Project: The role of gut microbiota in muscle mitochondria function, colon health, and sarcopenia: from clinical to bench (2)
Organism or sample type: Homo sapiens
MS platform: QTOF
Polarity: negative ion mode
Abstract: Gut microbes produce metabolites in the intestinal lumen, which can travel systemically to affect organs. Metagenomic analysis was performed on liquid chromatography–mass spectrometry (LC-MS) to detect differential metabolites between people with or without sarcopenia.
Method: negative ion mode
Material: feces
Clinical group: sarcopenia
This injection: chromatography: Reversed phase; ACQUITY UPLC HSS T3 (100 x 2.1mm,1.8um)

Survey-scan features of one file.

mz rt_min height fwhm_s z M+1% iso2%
146.062 4.07 1.8e3 4 - - -
423.119 4.07 1.6e3 3 - - -
130.066 4.07 1.5e3 3 - - -
116.051 4.07 1.4e3 3 - - -
349.119 4.07 1.4e3 3 1 30 -
328.931 4.08 3.2e3 3 1 15 49
174.056 4.08 1.5e3 4 - - -
335.160 4.10 1.9e3 7 - - -
245.139 4.11 1.4e3 3 - - -
101.061 4.12 4.3e4 3 1 4 -
162.839 4.15 5.1e3 209 - - -
327.087 4.16 8.2e3 3 1 17 4
259.816 4.19 1.4e3 37 - - -
160.842 4.20 5.8e3 209 - - -
219.846 4.20 5.7e3 37 - - -
299.129 4.20 1.3e3 3 - - -
221.843 4.21 3.7e3 20 - - -
301.144 4.22 2.3e3 3 1 24 -
197.808 4.24 8.2e3 147 - - -
257.819 4.26 4.0e3 37 - - -
199.805 4.26 3.9e3 146 - - -
307.166 4.27 2.6e3 4 1 17 -
101.061 4.27 2.7e4 3 1 4 -
271.191 4.27 3.4e3 3 1 18 -
315.123 4.28 1.4e4 3 1 13 -
165.041 4.28 3.4e3 3 - - -
289.905 4.28 2.3e3 3 - - -
378.118 4.28 1.8e3 3 - - -
291.902 4.28 1.6e3 4 - - -
157.087 4.30 1.6e3 38 - - -
635.307 4.32 3.3e3 4 1 34 -
165.072 4.32 1.9e4 3 1 9 -
275.132 4.32 5.4e3 5 1 13 -
121.082 4.33 1.5e4 3 1 7 -
295.154 4.34 3.1e3 3 1 14 -
307.166 4.37 1.9e3 3 - - -
255.822 4.37 4.1e3 37 - - -
210.113 4.37 1.3e3 3 - - -
235.000 4.41 2.1e4 3 1 9 6
278.990 4.41 2.0e4 3 1 12 7
174.997 4.41 4.5e3 3 1 8 -
150.002 4.41 1.8e3 3 - - -
187.098 4.41 6.1e4 3 1 6 1
125.097 4.41 4.1e3 3 1 11 -
245.139 4.41 3.4e3 3 - - -
311.961 4.41 1.8e3 3 - - -
349.935 4.41 1.7e3 3 - - -
347.938 4.41 1.5e3 3 - - -
295.155 4.43 1.4e4 3 1 14 -
358.150 4.43 1.6e3 3 1 28 -
337.176 4.44 4.5e3 3 1 15 -
261.161 4.44 3.9e3 3 1 13 -
305.150 4.44 1.7e3 3 - - -
387.168 4.44 1.3e3 5 1 21 42
285.113 4.45 7.5e3 3 1 18 -
241.123 4.45 3.4e3 3 1 13 25
329.102 4.46 1.8e4 3 1 16 2
392.098 4.46 2.4e3 3 1 18 -
414.187 4.46 1.6e3 5 1 29 -
351.192 4.46 2.4e3 7 1 21 -
381.191 4.48 5.2e3 3 1 15 -
235.139 4.49 5.1e3 3 1 11 -
195.811 4.50 7.1e3 146 - - -
121.029 4.50 1.6e3 4 - - -
609.327 4.50 1.4e3 5 1 41 -
493.243 4.51 3.9e3 3 1 23 -
144.045 4.51 1.7e3 3 - - -
261.161 4.52 3.4e3 3 1 13 -
337.176 4.52 3.2e3 3 - - -
312.145 4.52 2.3e3 6 1 19 -
305.150 4.52 1.8e3 3 1 25 -
379.139 4.52 1.5e3 3 - - -
319.191 4.55 9.1e3 3 1 21 -
321.181 4.60 1.6e4 5 1 13 2
357.158 4.60 7.3e3 5 1 16 31
271.191 4.60 5.6e3 2 1 18 -
384.177 4.60 5.5e3 5 1 17 -
259.181 4.60 2.2e3 6 1 17 -
91.056 4.61 9.9e4 3 1 4 -
457.233 4.61 5.7e3 3 1 23 -
159.102 4.61 4.3e3 24 - - -
135.046 4.61 3.2e3 3 - - -
293.139 4.61 3.1e3 4 1 17 -
293.079 4.61 2.1e3 3 - - -
220.022 4.61 1.3e3 3 - - -
345.134 4.61 4.1e3 3 1 22 -
245.139 4.63 1.2e4 3 1 11 -
171.102 4.63 1.9e3 5 - - -
257.129 4.68 1.6e3 3 1 23 -
297.097 4.69 1.6e3 3 - - -
283.118 4.72 3.1e3 4 1 15 -
593.335 4.73 2.7e5 4 1 29 4
656.329 4.73 3.7e4 3 1 26 4
243.124 4.73 8.1e3 3 1 10 -
691.300 4.73 7.0e3 5 1 29 10
629.309 4.73 4.6e3 4 1 30 35
549.343 4.73 2.6e3 4 1 35 -
678.309 4.73 1.5e3 6 1 41 -
199.098 4.74 8.5e3 3 1 9 -
155.107 4.74 2.9e3 3 - - -
591.317 4.74 1.7e3 5 1 47 -
623.343 4.77 5.3e3 5 1 32 7
61.989 4.80 6.6e3 9 - - -
913.505 4.80 1.6e3 3 1 48 -
319.166 4.81 6.3e4 3 1 12 -
382.161 4.81 1.0e4 3 1 16 -
384.176 4.81 2.8e3 4 - - -
357.156 4.81 2.3e3 4 1 22 29
355.142 4.81 2.1e3 3 1 23 -
321.178 4.81 1.6e3 3 - - -
259.181 4.81 5.7e3 3 1 15 -
291.171 4.81 1.5e3 4 - - -
363.181 4.82 1.3e4 3 1 18 3
317.175 4.82 1.9e3 3 1 23 -
317.196 4.84 1.7e3 3 - - -
219.845 4.85 5.1e3 12 - - -
363.145 4.86 3.5e3 4 1 16 -
221.843 4.86 3.1e3 11 - - -
376.103 4.89 3.2e4 3 1 13 2
313.108 4.89 1.8e4 3 1 15 -
349.084 4.89 6.2e3 3 1 16 27
473.948 4.89 2.0e3 3 1 20 80
437.972 4.89 1.5e3 3 1 22 64
470.228 4.90 1.3e3 4 1 28 -
259.816 4.90 1.3e3 13 - - -
257.819 4.91 3.7e3 12 - - -
255.822 4.92 3.6e3 12 - - -
297.133 4.92 1.3e3 3 - - -
479.265 4.95 7.4e4 3 1 18 -
542.260 4.95 3.0e4 3 1 21 -
515.241 4.95 1.2e4 3 1 19 -
577.231 4.95 3.7e3 3 1 27 -
959.534 4.95 3.0e3 2 1 44 -
640.104 4.95 2.1e3 3 1 28 -
465.284 4.95 1.8e3 3 1 27 -
385.168 4.96 2.6e3 3 1 19 13
528.280 4.96 1.7e3 2 - - -
961.549 4.97 6.2e3 2 1 47 -
544.276 4.98 6.8e4 2 1 18 3
963.566 4.98 1.6e4 2 1 43 10
579.247 4.98 9.5e3 3 1 24 8
644.116 4.98 1.9e3 2 1 32 34
642.117 4.98 1.9e3 2 - - -
481.281 4.99 1.5e5 3 1 19 2
517.256 4.99 3.3e4 3 1 21 26
566.255 4.99 1.5e3 4 1 32 -
351.217 4.99 1.4e3 3 - - -
539.234 5.00 1.8e3 3 1 23 18
538.228 5.00 2.9e3 3 - - -
227.035 5.01 2.3e4 4 1 9 -
387.876 5.01 2.8e3 4 1 14 98
226.027 5.01 1.9e3 4 - - -
272.020 5.01 1.5e3 4 - - -
467.300 5.02 4.0e3 2 1 24 -
530.296 5.02 1.4e3 3 - - -
201.113 5.03 1.9e4 3 1 8 -
479.265 5.06 3.2e5 3 1 22 2
542.261 5.06 1.6e5 3 1 19 3
959.536 5.06 4.3e4 2 1 44 9
515.241 5.06 4.2e4 3 1 18 25
577.231 5.06 1.1e4 3 1 20 7
640.105 5.06 4.4e3 3 1 27 94
501.246 5.06 2.3e3 4 1 33 -
564.241 5.06 2.2e3 3 1 39 -
604.128 5.06 1.5e3 3 1 35 67
981.516 5.06 1.4e3 2 1 52 -
580.205 5.06 1.3e3 3 1 28 -
193.088 5.07 2.1e5 3 1 7 1
387.181 5.07 6.9e3 2 1 21 -
593.256 5.07 2.2e3 3 1 25 -
175.076 5.07 1.9e3 3 - - -
238.072 5.08 2.2e3 4 1 12 -
149.097 5.08 1.6e3 3 - - -
353.928 5.09 2.6e3 4 - - -
215.069 5.09 1.4e3 4 - - -
355.925 5.10 2.2e3 4 1 13 31
305.081 5.15 3.2e4 3 1 7 3
160.842 5.15 5.0e3 138 - - -
141.868 5.16 1.6e3 44 - - -
377.123 5.20 1.7e3 3 1 18 -
164.836 5.20 1.3e3 131 - - -
162.839 5.21 4.7e3 125 - - -
365.196 5.25 1.5e4 3 1 14 -
428.191 5.25 1.6e3 3 1 23 -
401.173 5.25 1.4e3 3 - - -
323.186 5.25 1.8e3 3 - - -
347.149 5.26 1.5e3 3 - - -
393.194 5.31 2.2e3 4 1 22 -
171.103 5.31 2.0e3 27 - - -
115.077 5.32 6.7e4 3 1 5 -
197.808 5.33 8.9e3 167 - - -
149.061 5.35 1.6e5 3 1 6 -
231.064 5.35 1.6e3 3 - - -
479.264 5.35 1.7e3 3 1 28 -
173.118 5.36 6.1e3 25 1 10 -
219.845 5.41 6.4e3 56 - - -
259.816 5.42 1.8e3 57 - - -
221.843 5.45 3.9e3 56 - - -
255.822 5.46 4.9e3 57 - - -
199.805 5.46 4.2e3 190 - - -
251.128 5.47 1.5e3 3 - - -
285.113 5.50 5.3e3 3 1 15 -
259.182 5.51 2.7e3 3 1 19 -
319.166 5.51 2.2e3 4 1 19 -
305.187 5.52 4.3e4 3 1 13 1
61.989 5.52 1.1e4 4 - - -
341.163 5.52 7.8e3 3 1 18 27
321.181 5.52 3.6e3 4 1 20 -
384.176 5.52 2.2e3 3 1 25 -
357.157 5.52 1.8e3 3 1 22 33
609.363 5.52 1.6e3 3 1 41 -
368.182 5.52 1.6e3 3 1 24 -
174.997 5.52 1.4e3 4 - - -
225.113 5.54 1.3e3 3 - - -
365.197 5.54 1.4e3 3 1 23 -
611.343 5.57 1.3e3 4 1 40 -
279.159 5.60 1.5e3 4 - - -
215.129 5.61 6.5e3 3 1 10 -
170.997 5.64 2.1e3 4 - - -
257.819 5.66 4.9e3 56 - - -
403.269 5.67 3.3e3 6 1 25 -
568.293 5.68 2.0e3 3 1 44 -
397.212 5.70 4.2e3 3 1 21 -
395.197 5.70 2.0e3 4 1 25 -
433.189 5.70 1.4e3 4 1 30 31
611.343 5.74 1.3e3 3 1 34 -
204.100 5.74 3.0e4 3 1 10 -
146.966 5.76 1.5e3 193 - - -
242.176 5.79 4.7e3 3 1 15 -
195.811 5.80 7.6e3 173 - - -
360.108 5.84 1.7e4 3 1 15 2
297.113 5.84 7.6e3 3 1 15 -
333.090 5.84 4.0e3 3 1 17 29
407.279 5.84 2.1e3 3 1 25 -
411.105 5.84 1.5e3 3 - - -
209.949 5.92 3.5e3 29 1 19 19
609.327 5.95 1.7e3 4 1 31 -
301.202 5.99 2.5e4 3 1 13 2
426.066 5.99 1.5e3 3 - - -
229.145 6.05 3.7e5 3 1 8 1
211.134 6.05 1.2e4 3 1 11 -
251.126 6.05 7.6e3 3 1 12 -
354.009 6.05 4.2e3 4 1 14 61
330.086 6.05 3.8e3 3 1 14 -
167.144 6.05 3.2e3 3 - - -
389.985 6.05 2.5e3 4 1 16 101
314.119 6.05 2.2e3 3 1 19 -
481.276 6.05 1.3e3 3 - - -
467.227 6.06 1.8e3 3 1 28 -
185.118 6.08 2.0e3 47 - - -
187.134 6.09 6.0e3 31 1 11 -
129.092 6.09 1.4e3 3 - - -
161.036 6.18 2.0e3 4 - - -
331.248 6.18 2.2e3 8 1 21 -
129.092 6.22 3.3e4 3 1 6 -
249.015 6.24 1.3e3 4 - - -
299.186 6.27 3.6e3 3 1 21 -
589.300 6.40 1.8e3 3 1 31 -
375.184 6.47 1.9e3 5 1 32 -
79.958 6.51 4.1e3 56 - - -
143.108 6.53 1.9e3 34 - - -
362.160 6.57 2.0e3 3 - - -
299.165 6.58 2.2e3 3 1 20 -
484.301 6.62 4.2e3 3 1 24 -
239.060 6.68 3.2e4 3 1 14 7
223.028 6.68 2.7e4 3 1 13 7
255.160 6.68 6.5e3 3 1 13 -
201.149 6.72 6.8e3 31 1 11 -
199.134 6.72 1.9e3 53 - - -
295.191 6.74 4.3e3 3 1 18 -
219.977 6.77 2.8e3 174 - - -
297.149 6.77 2.2e3 3 1 18 -
225.926 6.78 1.8e3 63 - - -
243.899 6.85 3.0e3 47 - - -
217.003 6.86 3.8e3 190 - - -
329.232 6.86 1.3e3 3 - - -
209.949 6.87 6.4e3 60 1 15 -
407.279 6.89 1.7e3 3 - - -
293.175 6.99 4.8e4 3 1 12 1
143.108 6.99 1.5e4 3 1 8 -
329.152 6.99 4.4e3 3 1 17 35
456.013 6.99 1.4e3 3 - - -
454.016 6.99 1.3e3 3 - - -
61.989 7.00 7.6e3 7 - - -
338.160 7.00 7.6e3 4 1 17 -
277.144 7.00 1.5e3 3 - - -
118.919 7.00 1.4e3 25 - - -
389.269 7.00 1.3e3 3 - - -
401.155 7.01 2.0e3 6 1 18 -
257.175 7.03 3.5e3 3 1 16 -
391.284 7.07 1.9e3 3 1 29 -
157.123 7.10 1.9e3 36 - - -
595.349 7.14 5.2e4 3 1 24 4
658.344 7.14 2.6e4 3 1 25 5
631.325 7.14 9.0e3 3 1 29 30
593.332 7.14 7.2e3 4 1 34 -
617.330 7.14 1.8e3 4 1 34 -
656.328 7.14 1.4e3 3 1 49 -
153.868 7.15 1.6e3 5 - - -
293.175 7.17 2.1e3 3 1 19 -
267.123 7.21 1.8e3 3 - - -
391.284 7.21 5.2e3 3 1 25 -
389.269 7.22 1.0e4 3 1 21 -
215.165 7.29 2.0e4 4 1 11 -
359.189 7.29 8.9e3 5 1 16 -
213.149 7.31 1.6e3 57 - - -
289.144 7.39 2.6e3 3 1 19 -
225.926 7.40 1.7e3 58 - - -
482.286 7.41 2.9e3 3 1 25 -
391.285 7.46 1.4e4 3 1 21 3
427.261 7.46 2.6e3 3 - - -
424.246 7.46 2.2e3 3 1 22 -
291.159 7.46 1.6e3 3 - - -
391.285 7.55 2.5e4 3 1 17 3
427.261 7.55 5.3e3 3 1 23 28
437.239 7.57 3.0e3 3 1 25 -
436.335 7.58 1.5e3 3 1 46 -
239.128 7.59 1.5e3 4 - - -
424.246 7.64 2.3e4 3 1 24 4
389.269 7.65 4.2e4 3 1 16 -
449.289 7.65 2.5e3 3 1 29 -
779.544 7.66 3.1e3 2 1 42 -
157.123 7.69 4.7e3 3 1 11 -
473.217 7.72 4.6e3 3 1 23 -
437.341 7.75 1.7e3 3 1 23 -
436.336 7.75 2.3e3 3 - - -
387.253 7.79 5.9e3 3 1 25 -
438.261 7.80 3.9e3 6 1 20 -
313.238 7.84 4.3e3 3 1 18 -
171.139 7.85 2.7e3 30 1 9 -
209.949 7.90 7.2e3 19 1 16 -
197.906 7.90 1.4e3 36 - - -
229.181 7.91 4.1e3 37 1 17 -
245.895 7.91 2.2e3 35 - - -
438.262 7.99 4.1e4 6 1 15 2
450.262 8.01 1.3e3 4 1 24 -
281.154 8.08 1.7e3 3 - - -
476.277 8.14 1.6e3 3 - - -
438.262 8.15 5.5e4 3 1 14 2
315.253 8.15 7.2e3 3 1 20 -
538.186 8.15 1.7e3 3 1 32 -
877.529 8.15 1.6e3 3 1 44 -
241.217 8.15 1.5e3 3 - - -
523.238 8.15 1.5e3 4 1 18 -
118.919 8.17 3.5e3 49 - - -
321.206 8.18 6.1e3 3 1 19 -
357.183 8.18 1.6e3 3 - - -
713.349 8.20 1.9e3 3 1 33 40
740.368 8.20 1.6e3 3 1 46 -
578.344 8.20 1.6e3 4 1 31 -
737.394 8.20 1.6e3 3 1 40 -
677.372 8.20 1.3e3 3 1 37 -
243.899 8.22 5.8e3 35 - - -
209.949 8.23 5.1e3 6 - - -
449.242 8.29 1.4e3 4 1 26 34
391.285 8.30 1.0e5 4 1 17 2
783.577 8.30 6.9e4 2 1 40 7
427.262 8.30 6.4e4 3 1 17 23
454.280 8.30 1.1e4 3 1 26 4
61.989 8.30 9.8e3 7 - - -
491.209 8.30 6.4e3 2 1 29 -
805.556 8.30 1.5e3 3 1 44 -
476.276 8.30 1.5e4 3 1 19 4
434.266 8.31 1.6e3 3 - - -
134.894 8.32 2.4e4 7 - - -
389.268 8.34 3.9e3 4 1 22 -
425.245 8.34 1.8e3 3 1 26 -
452.264 8.34 1.4e3 4 1 23 -
536.261 8.34 2.1e4 3 1 44 13
874.683 8.34 1.9e4 2 1 37 9
436.337 8.35 1.5e5 3 1 38 6
499.332 8.35 8.4e4 3 1 37 7
873.679 8.35 2.1e4 2 - - -
315.253 8.35 6.1e3 3 1 14 -
472.312 8.35 3.4e3 4 1 45 33
550.328 8.35 3.1e3 4 1 44 11
378.249 8.35 2.7e3 3 - - -
521.312 8.35 2.0e3 4 1 54 15
171.139 8.35 1.4e3 4 - - -
955.666 8.36 3.2e3 3 1 80 25
351.230 8.36 1.9e3 4 1 18 26
581.319 8.38 6.5e3 4 1 23 -
554.300 8.38 2.6e3 4 1 30 38
636.258 8.38 1.6e3 4 1 37 -
578.344 8.39 8.3e3 4 1 24 4
504.308 8.39 1.7e3 4 1 28 -
249.186 8.44 5.1e3 3 1 14 -
185.154 8.46 1.8e3 18 1 17 -
452.277 8.49 7.0e3 3 1 19 -
243.196 8.50 2.3e3 19 1 19 -
245.895 8.54 2.0e3 34 - - -
554.344 8.56 2.1e3 4 1 24 -
557.319 8.56 1.6e3 4 1 24 -
716.368 8.57 1.4e3 3 1 34 -
689.349 8.57 1.3e3 3 1 31 -
243.899 8.58 5.7e3 40 - - -
209.949 8.60 3.8e3 15 1 17 16
295.227 8.66 2.9e3 3 1 29 -
537.254 8.68 1.5e3 5 1 22 -
452.278 8.69 5.7e4 4 1 15 2
